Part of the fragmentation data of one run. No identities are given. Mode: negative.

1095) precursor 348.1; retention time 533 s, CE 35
207.0	945
208.1	63
219.0	16
220.9	12
264.6	12
278.8	19
290.9	237
302.9	17
304.0	999
305.0	93

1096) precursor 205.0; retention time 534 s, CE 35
86.9	13
111.0	690
112.0	26
143.0	57
159.0	19
159.9	18
161.0	15
172.8	999
173.8	38
186.8	17

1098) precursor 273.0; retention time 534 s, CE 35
111.1	14
173.0	47
178.9	25
189.2	19
204.9	999
205.9	86
227.0	180
228.0	13
229.1	45
230.1	15
231.0	60
240.9	642
241.9	41
243.3	19
253.0	16
254.1	29
255.1	13
256.1	16

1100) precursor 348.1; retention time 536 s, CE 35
207.0	999
208.1	54
262.9	13
264.8	15
278.8	26
280.9	10
290.8	284
300.8	14
304.0	961
304.9	104

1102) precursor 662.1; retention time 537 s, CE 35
455.2	21
539.9	999
541.0	24
576.6	19
581.6	11
593.9	22
599.4	126
600.3	776
601.3	368
602.4	99
603.5	10
614.6	61
615.7	14
628.2	14
629.0	15

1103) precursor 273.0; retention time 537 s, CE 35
173.0	57
179.1	21
185.0	15
189.1	15
201.1	11
205.0	999
206.0	81
227.0	175
227.9	33
229.0	30
231.0	22
241.0	672
242.0	16
254.1	39
255.1	11

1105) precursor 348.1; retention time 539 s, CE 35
191.1	56
206.9	999
208.0	52
278.9	22
280.9	21
287.0	10
290.9	226
292.0	13
303.1	77
304.0	935
305.1	78
329.0	12

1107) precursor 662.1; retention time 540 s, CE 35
408.1	25
449.0	72
450.6	28
467.7	94
468.8	640
469.9	265
470.9	141
486.9	33
540.0	236
599.5	69
600.4	999
601.4	327
602.3	79
614.3	25
617.0	73
642.0	46
643.7	48
644.8	80

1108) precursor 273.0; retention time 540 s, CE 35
98.9	72
128.0	266
142.0	166
143.1	179
175.8	44
179.1	327
185.0	777
191.1	65
197.2	76
201.0	227
201.9	81
210.1	134
212.0	61
212.9	108
228.9	241
254.1	999
255.0	100
256.1	228

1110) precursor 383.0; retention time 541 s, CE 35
190.9	999

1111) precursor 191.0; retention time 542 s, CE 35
110.9	999
112.0	56
129.0	19
131.0	13
172.9	185

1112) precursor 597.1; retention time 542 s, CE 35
190.8	14
305.9	22
386.9	27
403.2	19
405.0	999
407.1	11
408.0	24
450.2	24
468.1	15
492.2	13
498.4	20
509.0	22
535.0	13
579.0	18

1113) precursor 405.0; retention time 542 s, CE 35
172.9	15
190.9	999
192.0	66
386.9	160
387.9	22

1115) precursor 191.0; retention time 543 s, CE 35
111.0	999
111.9	57
128.9	24
131.0	11
172.9	185
174.0	11

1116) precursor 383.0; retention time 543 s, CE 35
190.9	999

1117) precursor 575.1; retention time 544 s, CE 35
190.9	280
266.0	226
381.8	199
398.4	181
432.1	230
469.9	169
472.2	216
475.0	999
476.3	384
477.5	196
484.0	265
494.0	265
530.0	310
539.9	300
555.0	438
555.9	639
557.0	360
557.9	818

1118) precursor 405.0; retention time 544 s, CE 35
173.0	16
190.9	999
192.0	62
386.8	130
387.9	19

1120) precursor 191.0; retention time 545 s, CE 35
110.9	999
112.0	41
128.9	19
172.9	187

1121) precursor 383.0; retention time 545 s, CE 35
191.0	999

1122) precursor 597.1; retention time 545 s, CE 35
404.9	999

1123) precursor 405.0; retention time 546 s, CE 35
172.8	19
190.9	999
191.9	56
386.8	144
388.0	15

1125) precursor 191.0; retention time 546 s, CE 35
110.9	999
111.9	50
129.0	29
131.0	10
172.9	180
173.9	13

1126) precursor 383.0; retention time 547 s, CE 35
191.0	999

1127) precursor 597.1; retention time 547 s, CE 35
404.9	999

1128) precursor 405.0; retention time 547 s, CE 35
173.0	18
190.9	999
192.0	51
386.9	132
388.1	11

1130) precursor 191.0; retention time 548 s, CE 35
87.0	11
110.9	999
112.0	60
129.0	21
130.8	10
172.8	174
174.0	16

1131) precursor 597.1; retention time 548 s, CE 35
404.9	999

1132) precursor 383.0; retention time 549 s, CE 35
191.0	999
253.0	15
302.0	11

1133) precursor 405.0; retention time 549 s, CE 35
173.0	13
191.0	999
192.0	66
387.0	130
388.0	10

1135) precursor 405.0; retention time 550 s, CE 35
173.0	20
191.0	999
192.0	60
386.9	136
388.1	19
